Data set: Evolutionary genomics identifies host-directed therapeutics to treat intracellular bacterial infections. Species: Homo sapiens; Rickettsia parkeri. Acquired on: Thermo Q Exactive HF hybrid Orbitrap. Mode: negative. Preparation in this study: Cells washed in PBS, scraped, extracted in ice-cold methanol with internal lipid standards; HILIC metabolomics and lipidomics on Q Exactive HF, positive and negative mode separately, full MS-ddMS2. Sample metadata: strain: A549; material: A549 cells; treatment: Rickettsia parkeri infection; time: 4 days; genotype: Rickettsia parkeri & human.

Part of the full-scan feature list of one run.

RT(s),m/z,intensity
515,295.1560,1.3e5
515,208.0518,1.3e5
515,304.0786,1.2e5
515,453.0902,1.2e5
515,480.1128,9.5e4
515,244.1300,9.2e4
515,217.0741,9.0e4
515,300.1874,4.4e5
516,171.0775,1.4e5
516,407.1961,1.1e6
516,201.0880,8.0e5
516,150.0607,7.3e5
516,402.1646,3.3e5
516,292.0723,2.6e5
516,354.0724,2.5e5
516,406.1896,9.4e4
517,196.0542,1.6e5
517,242.0798,1.1e6
517,150.1285,4.9e5
517,91.0055,2.2e5
517,370.0880,1.2e5
517,87.0087,2.9e5
517,91.0203,2.3e5
517,185.0065,2.0e5
517,599.1470,1.4e5
518,577.1653,5.4e5
518,343.9949,5.0e5
518,153.0003,3.3e5
518,525.0818,1.9e5
518,228.0699,1.3e5
518,566.1130,1.2e5
518,110.0245,1.2e6
518,90.9878,2.7e5
518,202.9973,1.0e5
519,663.1144,4.9e5
519,695.0518,3.4e5
519,196.0613,2.6e5
519,373.9815,2.3e5
519,172.0614,1.5e5
519,80.2668,1.4e5
